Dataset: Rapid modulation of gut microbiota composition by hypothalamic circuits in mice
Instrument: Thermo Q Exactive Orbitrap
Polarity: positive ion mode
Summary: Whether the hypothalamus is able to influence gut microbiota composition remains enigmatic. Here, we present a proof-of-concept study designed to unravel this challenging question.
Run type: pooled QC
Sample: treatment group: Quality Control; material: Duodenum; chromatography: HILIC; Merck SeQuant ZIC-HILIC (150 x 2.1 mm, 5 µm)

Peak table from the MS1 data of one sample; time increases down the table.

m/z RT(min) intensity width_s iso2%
192.0688 6.05 4.1e4 32 -
122.0270 6.05 3.7e4 78 -
517.3302 6.05 3.7e4 23 -
134.0712 6.05 3.4e4 65 -
188.1646 6.05 2.9e4 32 -
132.0767 6.05 2.6e4 16 -
178.0609 6.05 2.1e4 26 -
316.2478 6.10 1.1e6 13 -
94.0525 6.10 4.1e5 20 -
412.3054 6.10 2.1e5 13 -
168.1382 6.10 6.1e4 39 -
398.2897 6.10 5.5e4 19 -
414.3214 6.10 4.0e4 13 -
69.0448 6.10 4.0e4 65 -
96.0443 6.10 3.8e4 42 -
169.1334 6.10 3.4e4 75 -
214.1436 6.10 3.3e4 23 -
142.0975 6.10 3.1e4 39 -
114.0621 6.10 3.0e4 39 -
690.5053 6.10 2.9e4 46 -
212.1644 6.10 2.4e4 26 -
168.0654 6.10 2.4e4 23 -
131.1202 6.10 2.4e4 29 -
177.1022 6.10 2.1e4 39 -
106.0685 6.10 2.1e4 26 -
227.1389 6.10 2.1e4 20 -
314.2322 6.15 9.3e5 13 -
156.1383 6.15 5.7e5 13 -
174.1488 6.15 5.7e5 16 -
72.0808 6.15 4.9e5 33 -
130.1087 6.15 1.8e5 42 -
300.2894 6.15 1.5e5 16 -
410.2898 6.15 1.3e5 13 -
205.0818 6.15 8.9e4 13 -
550.3515 6.15 8.3e4 13 -
444.3682 6.15 6.4e4 10 -
231.1701 6.15 6.1e4 23 -
168.1230 6.15 5.0e4 42 -
154.0974 6.15 3.5e4 114 -
94.0620 6.15 3.4e4 118 -
195.1491 6.15 3.2e4 85 -
154.0611 6.15 3.0e4 36 -
564.3581 6.15 2.9e4 29 -
329.1817 6.15 2.9e4 20 -
179.1178 6.15 2.5e4 52 -
197.1283 6.15 2.5e4 39 -
386.2896 6.21 5.3e5 13 -
114.1276 6.21 1.4e5 26 -
119.1382 6.21 1.3e5 19 -
312.2166 6.21 8.6e4 13 -
574.3128 6.21 7.0e4 13 -
538.2802 6.21 6.2e4 19 -
384.2739 6.26 4.9e5 13 -
761.3020 6.26 3.2e5 19 -
536.3249 6.26 2.1e5 26 -
450.2847 6.26 8.8e4 26 -
124.0869 6.26 8.1e4 29 -
145.1083 6.26 5.7e4 32 -
176.1281 6.26 4.3e4 16 -
200.1029 6.26 3.4e4 62 -
162.1124 6.26 2.0e4 29 -
288.2166 6.32 1.2e6 13 -
456.3315 6.32 9.6e5 10 -
170.1175 6.32 3.3e5 16 -
202.1437 6.32 6.5e4 16 -
180.1382 6.32 2.7e4 36 -
102.0913 6.37 1.2e6 36 -
430.3160 6.37 1.1e6 13 -
498.2882 6.37 3.9e5 23 -
462.2668 6.37 1.7e5 23 -
71.0856 6.37 8.4e4 13 -
112.1120 6.37 5.4e4 16 -
477.3051 6.37 3.5e4 23 -
158.0812 6.37 2.4e4 46 -
156.0767 6.37 2.3e4 29 -
95.0850 6.37 2.3e4 111 -
328.3205 6.42 7.9e5 39 -
358.2582 6.42 5.2e5 13 -
166.0722 6.42 5.1e5 13 -
72.0808 6.42 4.1e5 33 -
454.3160 6.42 3.7e5 13 -
83.0400 6.42 3.7e5 36 -
774.5417 6.42 3.5e5 10 -
116.1069 6.42 2.6e5 20 -
230.1748 6.42 1.9e5 16 -
286.2010 6.42 1.7e5 13 -
84.0443 6.42 1.3e5 43 -
213.1232 6.42 6.5e4 29 -
310.3101 6.42 5.1e4 30 -
225.1233 6.42 2.5e4 56 -
195.1128 6.42 2.5e4 29 -
140.1070 6.42 2.4e4 32 -
128.1069 6.48 1.1e6 16 -
84.0574 6.48 9.5e5 42 -
60.0447 6.48 7.7e5 124 -
428.3002 6.48 7.2e5 13 -
218.1133 6.48 6.0e5 13 -
224.0949 6.48 4.6e5 13 -
79.0291 6.48 4.5e5 62 -
780.5887 6.48 3.9e5 13 23
